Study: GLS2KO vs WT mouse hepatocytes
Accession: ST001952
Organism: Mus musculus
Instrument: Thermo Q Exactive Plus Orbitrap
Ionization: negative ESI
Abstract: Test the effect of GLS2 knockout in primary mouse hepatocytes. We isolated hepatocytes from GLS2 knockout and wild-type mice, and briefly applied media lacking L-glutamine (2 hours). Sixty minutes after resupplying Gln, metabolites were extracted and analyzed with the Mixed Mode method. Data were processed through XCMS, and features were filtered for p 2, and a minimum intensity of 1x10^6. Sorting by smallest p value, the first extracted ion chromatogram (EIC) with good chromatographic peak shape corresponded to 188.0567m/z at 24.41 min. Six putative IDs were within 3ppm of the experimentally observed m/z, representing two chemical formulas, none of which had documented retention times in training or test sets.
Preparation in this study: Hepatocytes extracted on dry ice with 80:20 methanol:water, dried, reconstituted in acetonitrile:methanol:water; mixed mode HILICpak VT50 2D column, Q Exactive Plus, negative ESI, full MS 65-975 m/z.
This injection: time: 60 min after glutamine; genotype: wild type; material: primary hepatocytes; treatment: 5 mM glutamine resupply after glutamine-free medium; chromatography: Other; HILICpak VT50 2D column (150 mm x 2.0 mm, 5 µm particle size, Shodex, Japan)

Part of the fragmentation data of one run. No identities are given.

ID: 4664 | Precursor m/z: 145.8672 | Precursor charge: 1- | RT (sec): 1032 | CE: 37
m/z,Abund
102.056,100
128.036,44

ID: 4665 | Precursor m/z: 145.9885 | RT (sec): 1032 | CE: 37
m/z,Abund
102.056,100
128.036,36

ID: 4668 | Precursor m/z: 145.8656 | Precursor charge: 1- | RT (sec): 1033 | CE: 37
m/z,Abund
102.056,100
128.036,46

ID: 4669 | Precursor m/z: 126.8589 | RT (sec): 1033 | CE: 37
m/z,Abund
126.905,100
127.052,1

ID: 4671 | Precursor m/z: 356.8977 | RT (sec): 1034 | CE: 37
m/z,Abund
72.391,2
126.905,100
332.917,2

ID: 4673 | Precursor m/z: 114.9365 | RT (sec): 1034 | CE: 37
m/z,Abund
70.641,3
71.014,4
78.081,4
84.148,3
90.356,3
114.937,100

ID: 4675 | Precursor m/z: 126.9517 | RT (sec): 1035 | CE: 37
m/z,Abund
126.905,100

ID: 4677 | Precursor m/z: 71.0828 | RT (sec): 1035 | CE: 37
m/z,Abund
54.391,92
57.755,100
61.022,80
61.892,81

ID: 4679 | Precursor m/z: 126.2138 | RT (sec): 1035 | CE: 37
m/z,Abund
69.099,16
72.628,23
126.213,100

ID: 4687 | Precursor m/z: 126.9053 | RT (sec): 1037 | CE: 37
m/z,Abund
126.905,100

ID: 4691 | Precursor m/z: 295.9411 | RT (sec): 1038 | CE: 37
m/z,Abund
126.905,100
146.046,5
295.941,5

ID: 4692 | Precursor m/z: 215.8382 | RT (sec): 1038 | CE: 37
m/z,Abund
72.992,2
78.082,2
84.033,2
126.905,63
173.006,2
215.838,100

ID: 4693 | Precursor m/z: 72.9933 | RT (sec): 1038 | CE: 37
m/z,Abund
50.263,18
72.993,100

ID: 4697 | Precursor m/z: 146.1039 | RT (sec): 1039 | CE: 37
m/z,Abund
102.056,100
128.036,42

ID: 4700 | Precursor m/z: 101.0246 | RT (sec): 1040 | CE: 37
m/z,Abund
84.951,100

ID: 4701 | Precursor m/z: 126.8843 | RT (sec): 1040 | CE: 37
m/z,Abund
126.905,100

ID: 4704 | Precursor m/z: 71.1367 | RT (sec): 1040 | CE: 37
m/z,Abund
50.477,87
50.508,95
50.587,89
52.079,96
52.332,93
53.718,87
53.937,85
55.330,100
56.252,92
57.190,89
57.517,91
58.905,91
59.246,99
59.696,88
65.624,95
65.689,88
66.566,93
68.078,95
69.295,90

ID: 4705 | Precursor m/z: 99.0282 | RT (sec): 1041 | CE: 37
m/z,Abund
82.954,100

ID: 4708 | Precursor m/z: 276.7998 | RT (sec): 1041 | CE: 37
m/z,Abund
71.076,3
126.905,100
276.800,92

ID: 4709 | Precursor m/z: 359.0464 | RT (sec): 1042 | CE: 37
m/z,Abund
100.041,26
140.034,4
168.028,100
359.047,99

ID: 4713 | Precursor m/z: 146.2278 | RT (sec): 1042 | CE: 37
m/z,Abund
102.056,100
128.036,43

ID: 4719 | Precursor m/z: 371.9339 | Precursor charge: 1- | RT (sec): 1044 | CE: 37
m/z,Abund
126.905,100

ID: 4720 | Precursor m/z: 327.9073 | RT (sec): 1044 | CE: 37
m/z,Abund
126.905,100

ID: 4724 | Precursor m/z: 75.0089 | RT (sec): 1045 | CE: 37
m/z,Abund
72.993,7
75.009,100

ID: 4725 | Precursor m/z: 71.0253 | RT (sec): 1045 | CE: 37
m/z,Abund
67.441,100

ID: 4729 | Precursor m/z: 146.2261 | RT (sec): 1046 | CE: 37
m/z,Abund
102.056,100
128.036,42

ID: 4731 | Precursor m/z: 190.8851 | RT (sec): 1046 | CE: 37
m/z,Abund
56.068,1
87.009,2
111.009,4
126.110,1
130.010,1
174.890,36
190.885,100

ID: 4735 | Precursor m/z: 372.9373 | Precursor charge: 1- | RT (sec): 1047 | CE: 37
m/z,Abund
126.905,100

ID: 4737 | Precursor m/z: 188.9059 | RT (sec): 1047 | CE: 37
m/z,Abund
65.324,55
126.906,100
149.757,52
156.620,57

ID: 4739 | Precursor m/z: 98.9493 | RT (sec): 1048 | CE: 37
m/z,Abund
82.954,5
98.949,100
